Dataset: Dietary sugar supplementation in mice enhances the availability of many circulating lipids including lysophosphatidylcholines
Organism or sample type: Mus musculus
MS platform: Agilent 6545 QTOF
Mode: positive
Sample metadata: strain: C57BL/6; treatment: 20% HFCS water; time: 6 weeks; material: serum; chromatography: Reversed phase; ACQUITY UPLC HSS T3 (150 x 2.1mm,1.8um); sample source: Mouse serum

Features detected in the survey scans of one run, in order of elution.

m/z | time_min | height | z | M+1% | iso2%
284.3 | 22.94 | 3.9e2 | - | - | -
818.7 | 22.97 | 1.7e3 | 1 | 53 | 24
873.7 | 22.97 | 1.1e3 | - | - | -
888.8 | 22.97 | 7.9e2 | 1 | 71 | -
939.8 | 22.97 | 7.7e2 | - | - | -
952.8 | 22.97 | 4.0e2 | - | - | -
849.7 | 22.97 | 8.2e2 | - | - | -
745.8 | 22.97 | 4.3e2 | - | - | -
711.6 | 22.98 | 6.2e2 | - | - | -
823.7 | 22.98 | 5.9e2 | 1 | 53 | -
889.8 | 22.99 | 4.9e2 | - | - | -
367.3 | 23.00 | 7.6e2 | - | - | -
915.7 | 23.00 | 6.7e2 | 1 | 66 | -
767.6 | 23.00 | 4.7e2 | - | - | -
978.8 | 23.01 | 1.7e3 | - | - | -
849.7 | 23.01 | 1.0e3 | - | - | -
706.6 | 23.01 | 6.9e2 | - | - | -
1002.8 | 23.01 | 3.9e2 | - | - | -
792.7 | 23.02 | 6.6e2 | - | - | -
712.6 | 23.02 | 5.1e2 | - | - | -
790.7 | 23.03 | 6.0e2 | 1 | 60 | -
996.8 | 23.04 | 2.2e3 | 1 | 97 | -
914.8 | 23.04 | 1.8e3 | 1 | 59 | -
1001.8 | 23.04 | 5.5e2 | - | - | -
369.4 | 23.05 | 1.8e3 | - | - | -
991.7 | 23.05 | 7.0e2 | 1 | 78 | -
1066.9 | 23.05 | 4.5e2 | 1 | 87 | -
776.7 | 23.06 | 1.6e3 | 1 | 54 | 22
1054.9 | 23.06 | 1.2e3 | 1 | 74 | -
849.7 | 23.06 | 9.9e2 | 1 | 65 | 27
716.4 | 23.06 | 4.3e2 | - | - | -
707.6 | 23.06 | 4.3e2 | - | - | -
762.6 | 23.07 | 8.8e2 | 1 | 55 | -
928.8 | 23.07 | 6.2e2 | 1 | 58 | -
748.5 | 23.07 | 4.1e2 | - | - | -
916.8 | 23.07 | 3.9e2 | - | - | -
722.6 | 23.08 | 1.6e3 | 1 | 54 | 15
876.7 | 23.09 | 1.1e3 | - | - | -
283.3 | 23.09 | 9.4e2 | - | - | -
980.8 | 23.09 | 6.2e2 | - | - | -
736.7 | 23.09 | 5.2e2 | - | - | -
933.8 | 23.10 | 4.6e2 | - | - | -
657.5 | 23.10 | 3.3e2 | - | - | -
978.9 | 23.11 | 1.7e3 | 1 | 71 | -
950.8 | 23.11 | 1.0e3 | - | - | -
501.4 | 23.11 | 5.9e2 | - | - | -
780.7 | 23.11 | 3.6e2 | - | - | -
880.7 | 23.12 | 1.7e3 | 1 | 57 | 30
954.8 | 23.12 | 1.1e3 | - | - | -
943.7 | 23.12 | 5.6e2 | - | - | -
941.8 | 23.12 | 1.7e3 | - | - | -
941.7 | 23.12 | 1.6e3 | - | - | -
984.7 | 23.12 | 4.1e2 | 1 | 98 | -
885.7 | 23.12 | 4.0e2 | - | - | -
961.8 | 23.12 | 3.7e2 | - | - | -
1022.8 | 23.13 | 8.1e2 | 1 | 80 | -
951.8 | 23.13 | 7.9e2 | - | - | -
908.7 | 23.13 | 6.4e2 | - | - | -
962.8 | 23.13 | 4.3e2 | - | - | -
976.8 | 23.14 | 4.1e2 | - | - | -
942.7 | 23.15 | 9.6e2 | - | - | -
1010.7 | 23.15 | 7.1e2 | - | - | -
983.7 | 23.15 | 4.4e2 | - | - | -
1128.3 | 23.16 | 9.5e2 | - | - | -
1157.3 | 23.16 | 6.6e2 | 1 | 67 | -
1155.3 | 23.16 | 6.7e2 | 1 | 102 | -
806.7 | 23.16 | 4.3e2 | - | - | -
766.7 | 23.17 | 5.9e2 | - | - | -
1030.9 | 23.18 | 2.3e3 | 1 | 76 | 29
1129.3 | 23.18 | 1.1e3 | 1 | 87 | -
932.8 | 23.18 | 6.1e2 | - | - | -
754.7 | 23.18 | 6.0e2 | - | - | -
1011.7 | 23.18 | 4.9e2 | - | - | -
1077.9 | 23.18 | 3.3e2 | - | - | -
967.7 | 23.19 | 8.8e2 | 1 | 73 | -
515.4 | 23.19 | 5.4e2 | - | - | -
975.8 | 23.19 | 4.4e2 | - | - | -
1036.7 | 23.20 | 3.9e2 | - | - | -
752.7 | 23.21 | 2.0e3 | 1 | 53 | -
766.7 | 23.21 | 8.7e2 | 1 | 63 | -
832.7 | 23.21 | 4.6e2 | - | - | -
980.8 | 23.21 | 7.4e2 | - | - | -
760.5 | 23.21 | 5.0e2 | - | - | -
687.6 | 23.23 | 5.2e2 | - | - | -
700.6 | 23.23 | 5.0e2 | - | - | -
743.6 | 23.24 | 1.0e3 | 1 | 53 | -
682.6 | 23.24 | 6.7e2 | 1 | 51 | -
770.7 | 23.24 | 5.3e2 | - | - | -
969.7 | 23.24 | 4.1e2 | - | - | -
875.7 | 23.25 | 2.1e3 | 1 | 61 | -
739.6 | 23.25 | 1.2e3 | 1 | 36 | -
882.8 | 23.25 | 4.4e2 | - | - | -
370.4 | 23.26 | 6.4e2 | - | - | -
858.8 | 23.26 | 4.6e2 | 1 | 59 | -
487.4 | 23.26 | 3.8e2 | - | - | -
864.7 | 23.27 | 4.4e2 | - | - | -
284.3 | 23.28 | 3.9e2 | - | - | -
808.7 | 23.29 | 6.1e2 | 1 | 63 | -
908.8 | 23.30 | 9.7e2 | - | - | -
768.7 | 23.30 | 5.6e2 | - | - | -
440.4 | 23.30 | 4.6e2 | - | - | -
794.7 | 23.31 | 1.9e3 | 1 | 62 | 17
864.8 | 23.32 | 1.0e3 | 1 | 60 | -
909.8 | 23.32 | 6.8e2 | - | - | -
799.7 | 23.32 | 5.3e2 | 1 | 48 | -
998.8 | 23.33 | 1.0e3 | - | - | -
934.8 | 23.33 | 9.2e2 | 1 | 82 | -
549.5 | 23.34 | 3.9e2 | - | - | -
999.8 | 23.35 | 1.1e3 | 1 | 47 | -
917.7 | 23.35 | 8.3e2 | - | - | -
986.7 | 23.35 | 4.8e2 | - | - | -
919.7 | 23.36 | 5.4e2 | - | - | -
977.8 | 23.36 | 1.6e3 | 1 | 63 | 27
1042.9 | 23.37 | 1.8e3 | 1 | 79 | -
283.3 | 23.37 | 7.3e2 | - | - | -
1056.9 | 23.37 | 7.1e2 | 1 | 74 | -
936.7 | 23.37 | 4.5e2 | - | - | -
903.8 | 23.37 | 4.2e2 | - | - | -
672.4 | 23.37 | 3.4e2 | - | - | -
867.7 | 23.39 | 5.9e2 | - | - | -
715.6 | 23.39 | 5.0e2 | - | - | -
573.5 | 23.39 | 4.1e2 | - | - | -
1202.3 | 23.40 | 8.9e2 | 1 | 113 | -
575.5 | 23.40 | 6.9e2 | 1 | 45 | -
1044.9 | 23.40 | 6.3e2 | - | - | -
1229.3 | 23.40 | 4.6e2 | 1 | 121 | -
893.7 | 23.41 | 7.2e2 | 1 | 84 | -
946.8 | 23.41 | 8.6e2 | - | - | -
782.7 | 23.41 | 5.2e2 | - | - | -
962.7 | 23.42 | 5.6e2 | - | - | -
934.9 | 23.43 | 5.1e2 | 1 | 71 | -
913.8 | 23.43 | 3.9e2 | - | - | -
914.8 | 23.43 | 3.8e2 | - | - | -
1022.9 | 23.43 | 3.4e2 | - | - | -
928.8 | 23.44 | 1.0e3 | 1 | 61 | -
884.8 | 23.44 | 6.4e2 | 1 | 70 | -
599.5 | 23.44 | 3.3e2 | - | - | -
952.8 | 23.46 | 8.3e2 | - | - | -
936.8 | 23.46 | 6.6e2 | - | - | -
714.6 | 23.47 | 8.7e2 | - | - | -
577.5 | 23.47 | 7.1e2 | - | - | -
978.8 | 23.48 | 1.4e3 | 1 | 55 | -
1021.9 | 23.48 | 1.3e3 | - | - | -
943.7 | 23.48 | 1.0e3 | 1 | 86 | -
964.8 | 23.48 | 5.4e2 | - | - | -
955.9 | 23.48 | 3.3e2 | - | - | -
910.8 | 23.49 | 2.2e3 | 1 | 59 | -
937.8 | 23.49 | 7.1e2 | 1 | 45 | -
528.4 | 23.49 | 5.9e2 | - | - | -
985.7 | 23.49 | 4.4e2 | - | - | -
936.8 | 23.50 | 1.2e3 | 1 | 65 | 27
808.7 | 23.50 | 1.2e3 | 1 | 52 | -
1004.9 | 23.50 | 7.0e2 | 1 | 84 | -
878.8 | 23.50 | 6.5e2 | - | - | -
1012.7 | 23.50 | 6.5e2 | 1 | 71 | -
1038.7 | 23.50 | 4.4e2 | 1 | 63 | -
963.8 | 23.50 | 4.3e2 | - | - | -
990.8 | 23.50 | 3.6e2 | - | - | -
904.8 | 23.51 | 1.0e3 | - | - | -
754.7 | 23.51 | 7.1e2 | 1 | 45 | -
876.8 | 23.51 | 3.6e2 | - | - | -
283.3 | 23.52 | 8.2e2 | - | - | -
1011.7 | 23.52 | 3.5e2 | - | - | -
879.8 | 23.53 | 4.0e2 | - | - | -
905.8 | 23.54 | 6.7e2 | - | - | -
1126.0 | 23.54 | 3.8e2 | - | - | -
528.6 | 23.55 | 5.3e2 | - | - | -
839.7 | 23.55 | 3.7e2 | - | - | -
931.9 | 23.55 | 1.3e3 | 1 | 35 | -
484.4 | 23.55 | 5.4e2 | - | - | -
1045.9 | 23.55 | 4.9e2 | - | - | -
865.7 | 23.56 | 6.4e2 | 1 | 57 | -
283.3 | 23.57 | 8.5e2 | - | - | -
338.3 | 23.57 | 5.5e2 | - | - | -
891.7 | 23.57 | 3.5e2 | - | - | -
997.8 | 23.58 | 3.3e2 | - | - | -
1277.4 | 23.60 | 8.1e2 | 1 | 90 | -
1276.4 | 23.60 | 6.3e2 | - | - | -
704.5 | 23.60 | 4.7e2 | - | - | -
886.8 | 23.60 | 2.1e3 | 1 | 65 | 21
919.7 | 23.60 | 7.5e2 | - | - | -
1304.4 | 23.60 | 6.4e2 | 1 | 100 | -
1303.4 | 23.60 | 4.0e2 | - | - | -
987.7 | 23.60 | 3.5e2 | - | - | -
988.7 | 23.61 | 5.9e2 | 1 | 77 | -
1015.7 | 23.61 | 3.5e2 | - | - | -
955.8 | 23.62 | 4.1e2 | - | - | -
939.8 | 23.62 | 3.7e2 | - | - | -
945.7 | 23.63 | 8.4e2 | 1 | 62 | -
980.9 | 23.63 | 7.5e2 | 1 | 97 | -
1000.8 | 23.64 | 6.6e2 | 1 | 87 | -
920.7 | 23.64 | 4.5e2 | - | - | -
1014.7 | 23.64 | 4.1e2 | - | - | -
686.6 | 23.65 | 1.9e3 | 1 | 48 | 13
936.8 | 23.65 | 1.4e3 | - | - | -
911.8 | 23.65 | 4.2e2 | - | - | -
796.7 | 23.65 | 1.5e3 | 1 | 63 | 21
369.4 | 23.65 | 1.5e3 | - | - | -
827.7 | 23.65 | 1.2e3 | 1 | 64 | -
866.8 | 23.65 | 7.2e2 | 1 | 72 | -
1143.0 | 23.66 | 1.9e3 | 1 | 89 | -
1055.9 | 23.66 | 9.3e2 | 1 | 55 | -
283.3 | 23.66 | 7.0e2 | - | - | -
938.7 | 23.66 | 4.7e2 | - | - | -
962.8 | 23.66 | 4.7e2 | - | - | -
880.8 | 23.66 | 4.1e2 | - | - | -
549.5 | 23.67 | 1.4e3 | 1 | 41 | 24
1157.0 | 23.67 | 9.4e2 | 1 | 71 | -
869.7 | 23.67 | 7.4e2 | 1 | 50 | -
890.8 | 23.69 | 7.5e2 | 1 | 51 | -
604.5 | 23.70 | 5.9e2 | - | - | -
904.8 | 23.71 | 2.3e3 | 1 | 53 | -
601.5 | 23.73 | 2.3e3 | 1 | 50 | -
916.8 | 23.73 | 1.2e3 | 1 | 54 | -
882.8 | 23.73 | 6.4e2 | - | - | -
603.5 | 23.74 | 1.3e3 | - | - | -
956.9 | 23.74 | 1.3e3 | - | - | -
947.7 | 23.74 | 6.6e2 | - | - | -
857.8 | 23.74 | 3.8e2 | - | - | -
915.8 | 23.75 | 1.1e3 | - | - | -
895.7 | 23.75 | 1.2e3 | 1 | 54 | -
912.8 | 23.76 | 9.2e2 | 1 | 68 | -
1350.4 | 23.76 | 4.8e2 | - | - | -
440.4 | 23.76 | 4.0e2 | - | - | -
897.7 | 23.76 | 3.9e2 | - | - | -
700.6 | 23.77 | 1.1e3 | 1 | 63 | -
1351.4 | 23.77 | 8.6e2 | 1 | 108 | -
1378.4 | 23.77 | 3.5e2 | 1 | 121 | -
937.7 | 23.78 | 5.2e2 | 1 | 75 | -
921.7 | 23.79 | 6.6e2 | - | - | -
716.6 | 23.79 | 5.0e2 | - | - | -
936.9 | 23.79 | 4.5e2 | - | - | -
964.7 | 23.80 | 5.9e2 | 1 | 73 | -
908.7 | 23.80 | 3.6e2 | - | - | -
983.9 | 23.80 | 4.3e2 | - | - | -
941.8 | 23.80 | 4.1e2 | - | - | -
284.3 | 23.80 | 4.1e2 | - | - | -
810.8 | 23.81 | 9.7e2 | - | - | -
283.3 | 23.81 | 9.2e2 | - | - | -
880.8 | 23.81 | 5.3e2 | 1 | 73 | -
1046.9 | 23.82 | 7.6e2 | 1 | 72 | -
487.4 | 23.82 | 3.4e2 | - | - | -
955.8 | 23.83 | 2.2e3 | 1 | 69 | -
1034.9 | 23.83 | 1.4e3 | 1 | 68 | -
981.8 | 23.83 | 6.1e2 | - | - | -
864.8 | 23.84 | 1.8e3 | - | - | -
906.8 | 23.84 | 1.7e3 | - | - | -
811.8 | 23.84 | 6.2e2 | - | - | -
841.7 | 23.84 | 5.3e2 | 1 | 56 | -
868.7 | 23.84 | 8.0e2 | 1 | 35 | -
338.3 | 23.85 | 5.2e2 | - | - | -
501.4 | 23.86 | 5.3e2 | - | - | -
867.7 | 23.87 | 1.5e3 | - | - | -
865.8 | 23.87 | 4.0e2 | - | - | -
381.4 | 23.88 | 1.6e3 | 1 | 33 | -
907.9 | 23.88 | 1.1e3 | - | - | -
893.8 | 23.88 | 1.0e3 | 1 | 69 | -
1036.9 | 23.88 | 1.0e3 | - | - | -
980.7 | 23.88 | 3.5e2 | - | - | -
367.3 | 23.89 | 2.3e3 | 1 | 37 | -
915.8 | 23.89 | 1.1e3 | - | - | -
283.3 | 23.89 | 9.7e2 | - | - | -
662.6 | 23.89 | 7.6e2 | 1 | 68 | -
280.3 | 23.89 | 6.9e2 | - | - | -
731.6 | 23.89 | 4.5e2 | - | - | -
957.9 | 23.89 | 3.5e2 | - | - | -
1022.9 | 23.89 | 2.2e3 | 1 | 72 | -
914.8 | 23.89 | 1.2e3 | - | - | -
1048.9 | 23.89 | 4.4e2 | - | - | -
529.5 | 23.89 | 4.1e2 | - | - | -
1000.9 | 23.89 | 3.3e2 | - | - | -
957.8 | 23.90 | 8.3e2 | - | - | -
1037.9 | 23.90 | 5.2e2 | 1 | 52 | -
515.4 | 23.90 | 4.5e2 | - | - | -
748.5 | 23.90 | 4.0e2 | - | - | -
709.5 | 23.91 | 1.2e3 | 1 | 53 | -
1364.1 | 23.92 | 1.4e3 | 1 | 104 | -
151.1 | 23.92 | 8.5e2 | - | - | -
979.8 | 23.92 | 8.2e2 | - | - | -
1424.4 | 23.92 | 5.7e2 | - | - | -
982.9 | 23.92 | 5.3e2 | - | - | -
386.4 | 23.93 | 1.2e3 | 1 | 34 | -
1039.9 | 23.93 | 1.0e3 | 1 | 85 | -
1425.4 | 23.93 | 8.4e2 | 1 | 127 | -
288.3 | 23.93 | 4.2e2 | - | - | -
191.2 | 23.93 | 3.5e2 | - | - | -
303.2 | 23.94 | 2.0e3 | 1 | 22 | -
163.1 | 23.94 | 1.4e3 | - | - | -
1366.1 | 23.94 | 7.5e2 | - | - | -
758.7 | 23.94 | 6.1e2 | 1 | 53 | -
230.2 | 23.94 | 4.1e2 | - | - | -
271.2 | 23.94 | 4.1e2 | - | - | -
234.2 | 23.94 | 3.9e2 | - | - | -
204.2 | 23.94 | 3.5e2 | - | - | -
220.2 | 23.94 | 3.3e2 | - | - | -
249.3 | 23.94 | 4.5e2 | - | - | -
923.8 | 23.95 | 9.3e2 | - | - | -
231.2 | 23.95 | 5.1e2 | - | - | -
964.9 | 23.95 | 3.4e2 | - | - | -
980.9 | 23.95 | 3.4e2 | - | - | -
855.7 | 23.96 | 1.3e3 | 1 | 64 | -
894.8 | 23.99 | 1.9e3 | 1 | 57 | 24
908.8 | 23.99 | 1.6e3 | - | - | -
897.7 | 23.99 | 8.4e2 | 1 | 58 | -
551.5 | 23.99 | 7.5e2 | - | - | -
859.8 | 24.01 | 6.9e2 | 1 | 61 | -
931.8 | 24.02 | 1.3e3 | - | - | -
943.8 | 24.02 | 9.7e2 | - | - | -
283.3 | 24.03 | 5.1e2 | - | - | -
255.2 | 24.03 | 5.1e2 | - | - | -
327.3 | 24.03 | 4.0e2 | - | - | -
193.2 | 24.04 | 1.6e3 | - | - | -
151.1 | 24.04 | 1.2e3 | - | - | -
663.5 | 24.04 | 3.6e2 | - | - | -
287.3 | 24.04 | 2.2e3 | 1 | 31 | -
217.2 | 24.04 | 2.2e3 | - | - | -
165.2 | 24.04 | 1.6e3 | - | - | -
191.2 | 24.04 | 4.9e2 | - | - | -
241.2 | 24.04 | 4.1e2 | - | - | -
219.2 | 24.05 | 2.3e3 | 1 | 19 | -
233.2 | 24.05 | 2.1e3 | 1 | 23 | -
908.8 | 24.05 | 1.5e3 | - | - | -
261.3 | 24.05 | 1.4e3 | 1 | 29 | -
205.2 | 24.05 | 1.3e3 | - | - | -
207.2 | 24.05 | 1.1e3 | - | - | -
1065.9 | 24.05 | 7.8e2 | 1 | 70 | -
271.2 | 24.05 | 5.8e2 | - | - | -
1498.4 | 24.05 | 5.3e2 | 1 | 138 | -
785.7 | 24.05 | 4.4e2 | - | - | -
748.5 | 24.05 | 4.2e2 | - | - | -
190.2 | 24.05 | 4.1e2 | - | - | -
151.1 | 24.06 | 1.6e3 | - | - | -
329.2 | 24.06 | 1.3e3 | - | - | -
221.2 | 24.06 | 1.2e3 | - | - | -
235.2 | 24.06 | 9.5e2 | - | - | -
248.2 | 24.06 | 6.3e2 | - | - | -
194.2 | 24.06 | 4.0e2 | - | - | -
740.6 | 24.06 | 3.3e2 | - | - | -
273.3 | 24.07 | 1.6e3 | 1 | 25 | -
313.3 | 24.07 | 1.1e3 | - | - | -
218.2 | 24.07 | 4.6e2 | - | - | -
784.7 | 24.08 | 8.4e2 | - | - | -
249.3 | 24.08 | 7.0e2 | - | - | -
770.7 | 24.08 | 4.5e2 | - | - | -
756.7 | 24.08 | 3.7e2 | - | - | -
908.8 | 24.09 | 1.7e3 | 1 | 40 | -
864.8 | 24.09 | 1.5e3 | - | - | -
722.5 | 24.09 | 3.8e2 | - | - | -
1416.2 | 24.09 | 4.5e2 | 1 | 110 | -
760.5 | 24.09 | 4.0e2 | - | - | -
381.4 | 24.10 | 1.7e3 | 1 | 34 | -
735.5 | 24.10 | 1.5e3 | 1 | 56 | 22
716.4 | 24.10 | 4.8e2 | - | - | -
940.8 | 24.10 | 4.7e2 | - | - | -
914.8 | 24.10 | 3.6e2 | - | - | -
933.8 | 24.11 | 1.3e3 | 1 | 79 | -
952.8 | 24.11 | 9.8e2 | - | - | -
283.3 | 24.11 | 8.3e2 | - | - | -
980.8 | 24.11 | 5.1e2 | 1 | 60 | -
478.4 | 24.11 | 4.4e2 | - | - | -
685.6 | 24.11 | 3.7e2 | - | - | -
1024.9 | 24.12 | 1.1e3 | 1 | 65 | -
501.4 | 24.12 | 6.0e2 | - | - | -
935.9 | 24.13 | 2.2e3 | - | - | -
838.8 | 24.13 | 9.2e2 | 1 | 65 | -
1004.9 | 24.13 | 4.0e2 | - | - | -
707.6 | 24.13 | 1.3e3 | 1 | 61 | -
256.3 | 24.13 | 9.7e2 | - | - | -
908.9 | 24.13 | 7.3e2 | 1 | 64 | -
677.6 | 24.13 | 5.2e2 | - | - | -
869.8 | 24.13 | 5.1e2 | - | - | -
895.8 | 24.14 | 1.2e3 | 1 | 60 | -
283.3 | 24.14 | 1.1e3 | - | - | -
367.3 | 24.14 | 1.1e3 | - | - | -
303.2 | 24.14 | 9.0e2 | - | - | -
1001.9 | 24.14 | 5.9e2 | - | - | -
338.3 | 24.14 | 5.2e2 | - | - | -
515.4 | 24.14 | 4.7e2 | - | - | -
1038.9 | 24.14 | 4.3e2 | 1 | 83 | -
884.8 | 24.14 | 4.2e2 | - | - | -
765.6 | 24.14 | 3.7e2 | - | - | -
733.6 | 24.15 | 1.4e3 | 1 | 65 | -
647.6 | 24.15 | 6.5e2 | - | - | -
1015.9 | 24.15 | 3.8e2 | - | - | -
225.2 | 24.15 | 3.7e2 | - | - | -
942.9 | 24.18 | 4.0e2 | - | - | -
1574.4 | 24.18 | 9.5e2 | 1 | 58 | -
1573.4 | 24.18 | 5.4e2 | - | - | -
760.7 | 24.19 | 8.5e2 | - | - | -
395.4 | 24.19 | 8.3e2 | - | - | -
699.6 | 24.20 | 1.0e3 | 1 | 51 | -
220.2 | 24.21 | 1.3e3 | - | - | -
719.6 | 24.21 | 1.2e3 | - | - | -
190.2 | 24.21 | 8.7e2 | - | - | -
222.2 | 24.21 | 7.1e2 | - | - | -
834.8 | 24.21 | 6.8e2 | - | - | -
235.2 | 24.22 | 2.3e3 | - | - | -
191.2 | 24.22 | 1.4e3 | - | - | -
255.2 | 24.22 | 1.4e3 | - | - | -
327.3 | 24.22 | 1.0e3 | - | - | -
